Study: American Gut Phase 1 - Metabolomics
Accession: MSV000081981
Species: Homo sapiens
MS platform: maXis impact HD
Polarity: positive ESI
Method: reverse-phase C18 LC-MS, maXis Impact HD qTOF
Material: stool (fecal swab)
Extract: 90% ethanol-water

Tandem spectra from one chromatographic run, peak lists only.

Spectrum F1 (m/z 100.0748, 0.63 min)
87.5050:105 100.0760:999

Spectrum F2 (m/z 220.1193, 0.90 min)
82.9794:48 86.0951:70 90.0454:39 98.0228:58 113.0591:89 113.9613:51 124.0515:43 124.0760:65 142.0859:65 144.9820:58 147.0632:55 167.0354:48 167.9513:46 178.9356:65 187.1785:113 202.1038:111 203.0237:39 218.1105:58 220.1189:999

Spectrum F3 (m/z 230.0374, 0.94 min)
123.0394:758 136.9232:999 147.0526:655 177.9946:827 179.0109:999 193.1266:827 205.9852:758 212.9172:965

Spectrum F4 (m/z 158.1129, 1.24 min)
83.0831:279 92.9430:267 97.0889:279 98.0963:674 106.9905:511 113.9635:267 114.9600:279 115.9606:488 116.9763:418 117.9583:349 124.9998:999 128.9585:732 135.9442:349 136.0045:290 140.1084:453 142.9807:360 144.9763:349 146.9506:314

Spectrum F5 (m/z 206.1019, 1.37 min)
115.0581:44 117.0419:35 118.0629:118 119.0725:68 130.0623:33 132.0825:248 142.0629:50 143.0723:66 146.0599:267 147.0571:42 149.0559:36 159.0924:82 163.9484:44 164.9740:33 170.0603:39 186.9998:41 188.0706:999 189.0767:31

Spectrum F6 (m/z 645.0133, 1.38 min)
225.9613:309 235.9087:175 298.0605:257 343.1346:237 387.1963:175 409.9262:268 438.9597:216 452.1640:227 491.9405:206 506.0884:216 510.9278:309 528.2696:196 543.0211:330 544.5798:206 578.9296:196 611.3901:185 622.0316:257 624.8127:227 629.1387:227 641.5124:299 645.0075:999

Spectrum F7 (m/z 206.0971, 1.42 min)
118.0643:166 130.0610:89 132.0748:26 142.0620:20 144.0785:55 146.0590:516 151.9431:26 159.0928:67 160.0684:29 170.0562:97 174.9991:30 181.0024:26 187.9901:26 188.0403:49 188.0692:999 189.0661:38 189.1061:46 191.1157:24

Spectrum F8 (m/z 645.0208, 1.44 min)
228.9217:380 229.9473:340 328.8460:440 368.8854:440 393.7665:320 417.3649:340 470.8304:360 471.9045:360 483.4705:320 490.0632:999 492.9643:420 514.4581:360 534.8313:500 541.0931:440 600.0353:579 642.0064:360 643.2038:559

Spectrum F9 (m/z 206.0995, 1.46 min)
115.0514:21 116.0513:33 117.0567:26 118.0645:103 132.0793:33 133.0838:29 139.9830:17 143.0709:74 144.0778:132 145.0842:26 146.0608:304 147.0602:60 149.1086:19 153.9103:24 159.0898:44 160.0694:27 161.0883:12 170.0569:27 171.0634:11 181.9409:23 188.0706:999 189.0728:126 197.9437:13 200.9690:12

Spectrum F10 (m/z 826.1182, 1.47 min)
146.0569:63 188.0710:342 189.0703:75 205.0975:353 206.0927:77 308.9321:59 309.9500:49 310.9909:61 330.9093:54 352.8376:56 393.9721:44 406.1665:44 444.7710:61 475.9865:49 476.8653:49 527.7280:47 540.0142:94 558.0106:187 576.7014:82 598.9897:59 621.9020:44 622.0267:999 622.9685:49 623.0334:367 670.8958:47 701.5509:77 711.8755:72 799.9430:49

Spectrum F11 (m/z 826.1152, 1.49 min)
188.0713:268 205.0975:97 206.0996:105 206.9098:50 210.9173:47 212.9192:66 224.0925:62 246.9814:54 290.9253:95 307.8791:50 332.9238:62 334.9615:47 393.9712:50 415.9794:87 435.4464:66 474.9470:50 475.9964:60 488.9030:64 539.9902:80 559.0160:52 608.9573:56 621.9554:56 622.0312:999 623.0197:89 635.0754:47 644.0095:47 671.8939:64 824.0289:68

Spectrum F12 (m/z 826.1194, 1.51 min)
117.0570:39 170.0604:42 188.0720:186 189.0701:171 192.0324:41 204.0627:41 205.0919:135 206.0935:44 207.1034:50 236.1380:52 245.9424:92 253.0394:37 257.9853:41 330.9072:39 345.3613:63 366.0732:44 391.8298:39 438.9507:63 444.0388:63 477.9934:53 524.2205:61 540.0164:61 558.0243:90 571.0065:46 622.0275:999 623.0308:175 636.7393:61 763.4455:76

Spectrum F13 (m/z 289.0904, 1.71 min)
95.0846:68 111.8749:58 116.0038:84 183.1774:81 189.1167:88 209.9835:88 220.0299:81 231.0788:68 248.0564:143 261.8497:68 285.0000:55 289.0930:999

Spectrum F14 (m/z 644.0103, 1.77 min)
164.1026:39 198.8943:41 286.9671:66 290.1272:46 307.0787:53 322.1256:43 328.3812:48 335.1610:39 351.1446:32 363.3669:50 389.9497:34 401.9135:53 403.8411:34 418.0132:32 437.9767:34 500.8647:57 506.9296:44 509.9449:84 513.0441:50 523.9676:32 538.0067:39 564.9598:32 602.0123:34 622.0123:52 625.9030:43 641.0007:130 641.5241:41 644.0133:999

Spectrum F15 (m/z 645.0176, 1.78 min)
152.0707:637 168.8872:510 236.9692:489 248.8996:489 250.9069:510 263.9918:553 271.9609:744 295.9050:999 326.0419:383 333.0005:574 357.2222:383 372.0638:468 377.0652:446 399.9785:468 407.0752:701 448.7466:383 457.0021:446 481.5382:468 529.7310:404 541.4316:531 548.0306:553 568.7319:340 602.0252:468 622.0164:531

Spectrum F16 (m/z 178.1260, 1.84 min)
119.0506:133 128.9492:45 135.0814:65 135.9245:68 135.9478:105 136.1088:80 149.0098:83 178.1225:999

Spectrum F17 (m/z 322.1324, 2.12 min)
134.9916:85 146.9921:52 149.0592:40 151.0224:72 154.0616:40 154.0888:56 157.1313:49 181.0942:90 198.8295:67 224.0822:47 232.9399:43 233.0720:56 244.0854:45 245.0178:61 252.0431:52 262.1366:83 263.1058:40 265.9723:76 266.9926:94 274.1342:58 282.2534:43 295.1056:43 298.3607:94 303.1179:52 305.1140:38 319.1322:262 320.0248:65 320.1394:999

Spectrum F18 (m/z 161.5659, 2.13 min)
84.9585:197 91.0227:159 103.0576:143 113.0418:260 114.9660:101 117.0370:197 118.9986:165 121.9498:112 126.0436:999 137.0105:112 139.0154:154 139.0502:313 140.1223:85 141.0438:138 148.0579:478 151.0619:127 154.9694:90

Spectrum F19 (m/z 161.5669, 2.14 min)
80.9504:174 84.9564:126 89.0603:189 100.9792:142 100.9919:221 101.9947:137 113.0351:152 117.0386:221 126.0425:494 139.0518:999 141.9546:158 142.9529:131 145.0184:158 148.0564:410

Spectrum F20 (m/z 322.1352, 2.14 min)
83.0480:21 85.0993:25 86.0956:27 130.0452:21 131.0831:24 132.0410:26 142.0771:23 146.0783:23 156.0742:28 178.9930:23 181.0844:24 190.0733:22 190.1059:39 207.0533:24 208.1138:29 225.8717:25 262.0295:25 262.1313:46 263.1031:26 263.1370:22 269.8539:36 278.2148:33 319.1063:23 319.1363:67 320.1378:999 320.2150:26 320.2427:22 322.1375:177

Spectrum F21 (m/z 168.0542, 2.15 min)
84.9608:144 125.9862:82 126.0430:125 126.9672:26 139.0523:176 143.9701:30 144.9635:25 145.0551:25 147.0390:32 148.0550:184 149.0119:28 149.0459:36 150.0615:35 151.0289:23 151.1012:50 162.0048:26 163.0243:45 168.0531:999

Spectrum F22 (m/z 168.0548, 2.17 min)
82.0150:94 84.9603:159 95.0251:88 96.8564:77 102.9552:46 102.9710:142 116.9642:71 126.0462:105 126.9898:65 135.0505:94 139.0524:94 139.9795:157 143.9980:71 146.0395:162 148.0588:322 149.0973:57 154.0652:105 155.0457:80 162.0100:88 163.0244:51 168.0546:999

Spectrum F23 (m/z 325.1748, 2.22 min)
144.1026:60 147.0497:41 151.0919:75 155.1038:34 164.0903:39 172.0697:39 181.0344:39 181.1112:41 189.1035:72 207.1124:233 208.1156:82 225.0371:31 225.1255:53 227.0421:41 229.0668:55 241.1601:44 244.1360:51 268.8734:51 306.0916:36 319.1028:27 325.1777:999

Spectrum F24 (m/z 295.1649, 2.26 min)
119.0473:60 136.0775:179 140.0917:88 147.0660:96 177.0999:72 195.1093:132 206.9147:57 207.1090:78 215.9281:44 237.8345:60 238.8998:60 247.1466:62 249.1065:70 256.9376:62 260.1888:60 276.1613:80 293.1142:47 293.2153:52 295.1664:999

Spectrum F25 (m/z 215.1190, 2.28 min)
110.0704:96 131.9305:79 135.0561:99 146.0611:48 155.9730:85 156.0486:57 173.0681:71 174.0739:48 198.1089:102 202.8595:54 215.1199:999

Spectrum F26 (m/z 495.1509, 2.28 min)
109.1116:130 122.0558:92 131.0034:73 131.0856:92 142.9344:92 191.0838:86 215.1371:80 219.9198:86 249.0864:80 278.0331:121 284.0877:67 297.0972:99 301.0728:70 327.9359:73 328.9598:121 333.1310:60 337.2045:83 359.1710:60 361.1908:73 375.1950:127 376.1993:121 388.0618:60 401.2228:64 430.7750:70 434.2109:102 468.8054:67 493.2135:111 495.1466:999

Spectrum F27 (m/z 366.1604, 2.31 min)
88.0401:126 110.0705:117 124.9859:121 127.1177:131 175.0845:131 176.1139:121 182.0801:159 191.0710:135 193.0629:121 218.8577:117 222.8692:117 227.0719:112 233.1115:117 251.0826:131 262.8632:117 271.1065:117 278.0962:112 279.1393:182 288.8290:112 313.0845:168 320.6608:154 321.1064:112 335.1187:140 339.2280:173 349.1573:182 352.0640:163 364.1692:999 366.1576:658

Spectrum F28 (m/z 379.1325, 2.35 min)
95.0832:64 131.0459:51 134.0366:48 182.0415:50 182.0781:93 195.0090:43 196.0535:58 203.1024:57 207.0535:81 211.0742:39 227.1982:51 233.0699:103 234.1222:39 236.0130:39 270.0940:46 270.9008:51 277.0899:48 282.1168:57 288.9924:41 295.1152:53 301.1371:89 313.3528:72 319.1332:94 321.1199:39 333.9469:48 366.0166:55 377.1437:999 379.1327:687

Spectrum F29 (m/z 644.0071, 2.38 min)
146.0998:64 207.9523:82 217.1177:77 253.0657:90 256.0812:114 261.1202:77 268.0496:72 270.8809:69 271.0113:93 301.0210:69 305.1178:87 339.1181:77 352.8053:87 357.1616:82 405.8850:64 417.1902:72 428.0937:146 474.1991:90 542.1775:90 560.2208:72 577.9400:66 599.1111:74 602.0289:148 603.0249:87 641.0053:246 641.4935:127 642.0060:98 644.0148:999

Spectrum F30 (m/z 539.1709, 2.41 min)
116.0689:72 142.0449:88 151.0380:113 163.1436:82 189.1651:69 230.1530:79 235.1379:94 238.0544:104 241.0988:69 244.1272:63 270.0128:129 276.1581:88 285.1529:72 307.9564:63 315.0927:72 315.8527:63 351.0888:119 383.9923:79 392.1043:91 419.2366:97 433.2081:79 443.0948:85 456.3166:66 501.9543:72 519.0131:69 537.2086:66 537.2716:113 539.1714:999

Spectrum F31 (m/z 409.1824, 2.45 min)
89.0544:12 101.0569:17 136.0763:15 139.0874:13 142.9434:15 153.0406:12 157.1244:15 165.9960:12 167.0148:12 181.0963:14 196.0897:15 228.8332:13 233.0699:12 274.0250:24 277.0886:13 284.0712:20 296.9973:12 317.0306:17 319.1252:13 324.1552:15 324.9662:15 357.2293:14 376.3642:13 383.9836:27 389.1699:13 401.9734:14 407.1857:103 409.1816:999

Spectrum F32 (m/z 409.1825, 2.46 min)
193.1146:11 207.1312:12 207.9873:17 211.0949:8 213.1002:8 231.0712:15 239.1362:11 242.1486:9 243.9370:9 267.0483:10 273.9969:9 277.0869:9 278.1110:11 317.1871:11 324.9550:16 332.0921:9 335.6660:9 336.8161:8 339.2242:8 344.9964:11 349.1766:60 350.0863:9 360.9744:9 388.0544:8 390.1233:16 394.8587:12 407.1893:763 409.1828:999

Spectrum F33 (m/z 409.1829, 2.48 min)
349.1823:140 350.1873:24 407.1885:999 409.1872:162

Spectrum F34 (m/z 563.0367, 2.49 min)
92.0469:50 118.0701:57 165.0651:48 165.1267:54 194.9205:57 217.1257:67 246.1262:61 271.0288:59 279.0709:57 281.1312:54 288.0565:52 291.0158:54 292.1406:59 293.0148:999 294.0157:159 295.0037:63 307.1364:52 311.0295:57 371.1714:48 429.0104:50 445.1290:59 476.4073:91 481.2569:115 482.0202:61 482.2630:100 499.5589:61 501.2190:63 545.2797:70

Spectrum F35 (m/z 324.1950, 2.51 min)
84.9604:97 118.0859:71 130.0895:97 131.0714:94 135.1142:117 151.0964:120 152.0254:78 153.0883:75 162.1141:68 163.0866:295 164.0878:117 167.0772:88 171.0564:65 174.0818:97 181.0955:999 182.0795:78 182.9908:120 205.0986:84 205.1314:126 212.0479:68 215.0971:68 216.1464:104 219.0135:65 221.1213:71 238.0672:88 252.0594:75 261.1736:104 306.1022:133

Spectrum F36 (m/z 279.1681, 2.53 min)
116.0347:100 120.0815:999 121.0850:94 123.0808:64 132.0994:100 168.9843:54 171.0430:124 171.0599:91 171.1364:70 175.0622:64 190.0783:54 191.0794:73 212.9569:106 213.9266:64 233.9316:88 234.9530:82 239.0122:73 245.0803:67 249.0927:54 261.0630:82 261.2227:61 267.8674:91 272.1384:82 277.1162:51 279.1681:194

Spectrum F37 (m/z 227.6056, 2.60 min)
86.0723:55 97.9912:46 126.0326:69 126.9490:50 139.0522:139 145.0180:242 146.9591:59 148.0547:94 152.0494:101 161.0676:219 162.0740:69 163.0260:299 174.0675:64 181.0410:121 181.9529:55 183.0775:380 184.9644:57 189.0397:53 204.1231:57 204.2500:107 205.0491:50 205.0915:999 206.0900:75 207.0553:345 207.0881:59 208.0640:50 210.0639:55 225.0659:178

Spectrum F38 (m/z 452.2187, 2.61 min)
393.2107:671 394.2118:88 452.2191:999

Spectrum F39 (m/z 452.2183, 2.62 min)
393.2086:473 394.2113:144 395.2115:33 452.2182:999

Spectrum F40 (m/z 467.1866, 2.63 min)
115.0366:50 128.0591:31 174.1312:49 175.1214:28 181.1261:31 197.0894:38 198.0469:30 199.1016:31 207.1062:40 251.0824:40 281.0420:27 299.9227:39 315.1016:27 322.1205:32 327.1371:30 331.0941:27 376.8307:46 407.1911:156 413.8080:39 428.1859:31 438.2251:36 438.8199:65 451.2328:27 455.2488:39 455.6945:31 465.1139:32 465.1929:999 467.1874:442

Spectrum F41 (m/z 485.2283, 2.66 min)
180.0979:37 181.1095:42 182.1147:43 197.0922:23 224.0931:24 227.0961:31 227.1266:25 231.0623:25 238.1167:25 239.0659:23 244.1333:32 245.1563:23 291.1265:24 295.1527:97 311.1764:34 363.2045:27 391.8441:25 408.2022:29 423.2245:128 423.2596:56 424.2273:32 439.2122:36 451.2105:28 467.2174:25 482.2015:50 482.2652:999 483.2634:452 485.2279:74

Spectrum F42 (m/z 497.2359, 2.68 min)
133.0327:10 139.1094:12 163.1170:9 178.9643:22 196.1024:10 272.2034:13 277.0912:14 290.0791:8 299.0280:9 311.0760:14 320.1463:9 321.0274:18 324.1824:9 337.0290:9 341.0620:9 358.2379:8 363.0832:11 393.7036:15 416.2670:11 422.0850:11 432.0286:12 452.1862:9 476.2559:9 477.2602:9 483.0817:12 492.7081:13 495.2010:19 497.2350:999

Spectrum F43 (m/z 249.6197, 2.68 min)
89.0596:180 101.0630:77 118.9970:56 139.0530:122 141.8965:56 142.9981:54 145.0173:249 147.0199:66 152.0476:67 152.0659:86 161.0642:595 163.0266:389 174.0762:157 181.0402:110 183.0765:294 183.9154:56 189.0435:122 193.0382:56 196.0865:198 205.0378:107 205.0912:369 207.0534:520 208.0576:69 218.1042:56 221.0740:52 225.0593:69 227.1037:999 233.0717:337

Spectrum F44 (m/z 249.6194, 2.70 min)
89.0602:131 107.9993:84 139.0508:205 143.0063:84 144.0584:63 152.0614:70 161.0631:552 161.1071:84 163.0278:312 167.0247:75 174.0713:77 175.0586:96 181.0380:102 182.0374:86 182.0676:72 183.0791:457 184.9921:63 189.0419:254 196.0832:91 201.8613:68 205.0923:592 207.0553:671 218.0982:137 225.0645:93 227.1028:999 231.0523:121 233.0692:417 236.2623:68

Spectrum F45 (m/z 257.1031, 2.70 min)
89.0577:197 125.0225:83 147.0379:388 151.0616:75 158.9704:81 159.0453:104 160.0453:75 177.1117:92 178.9963:140 181.0610:116 182.0607:161 198.0711:81 202.9957:98 204.0791:322 205.0155:227 205.0746:197 207.0433:104 208.0608:75 211.9018:122 214.0783:83 222.0233:81 223.0214:75 226.0851:125 235.0824:104 237.1038:101 247.0484:116 248.8941:78 257.1043:999

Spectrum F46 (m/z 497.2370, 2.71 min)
437.2343:144 438.2366:37 495.2410:999 497.2384:236

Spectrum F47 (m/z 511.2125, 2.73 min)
84.0425:62 165.0174:79 207.0548:104 209.0742:72 234.1193:86 237.1116:64 248.2782:69 251.0853:91 277.0958:101 283.1399:57 295.1660:59 313.1648:54 316.0280:69 353.9757:72 365.0841:59 387.0932:54 391.1569:64 409.1683:54 429.4848:79 432.2612:59 436.2019:86 438.1623:81 451.2136:145 453.1981:62 484.0146:67 509.1681:59 509.2210:999 511.2103:974

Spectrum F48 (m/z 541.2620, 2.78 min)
105.0245:9 120.0795:7 133.0873:7 176.1068:9 199.1759:12 202.1246:9 247.1170:12 257.0726:8 277.0426:9 313.9179:9 317.0284:8 321.9300:9 323.1433:7 362.0553:9 388.4187:7 399.4596:11 406.1333:8 444.1317:12 465.4486:8 485.5721:11 492.3026:9 502.7063:8 517.5118:10 525.2024:7 536.2231:14 539.1981:11 539.2520:13 541.2618:999

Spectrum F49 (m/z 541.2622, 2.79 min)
162.0987:8 241.1015:9 302.0886:10 311.9472:9 315.0178:9 335.1244:10 337.1717:9 370.2749:10 374.1566:11 404.9682:14 430.8166:9 437.8598:8 473.1252:8 481.2545:74 481.4686:9 482.2705:28 484.2673:14 490.4495:11 501.0250:8 506.7895:13 510.2870:8 511.7075:9 522.1294:11 523.2334:14 538.9873:10 539.1917:10 539.2681:715 541.2615:999

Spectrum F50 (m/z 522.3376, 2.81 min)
85.9311:12 87.0429:44 89.0595:579 90.0632:38 107.0699:24 117.0915:12 131.0698:22 133.0849:424 134.0887:35 156.0773:15 175.0953:12 177.1120:261 178.1167:21 219.1278:16 221.1355:58 265.1643:64 283.1729:15 309.1880:50 327.2037:14 353.2183:34 397.2398:16 415.2560:16 459.2826:32 486.2852:11 503.3061:999 504.3086:263 505.3087:42 520.3333:816

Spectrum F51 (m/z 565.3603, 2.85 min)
87.0435:32 88.0494:16 89.0591:609 90.0672:16 131.0692:18 133.0852:723 134.0897:43 175.0974:29 177.1108:287 178.1142:30 221.1361:104 239.1438:23 260.7783:16 265.1611:42 283.1779:30 293.1462:18 309.1901:34 310.1578:17 371.2365:21 397.2526:17 415.2451:30 503.3122:35 504.2975:17 547.3315:999 548.3359:258 549.3447:92 557.1404:16 565.3591:449
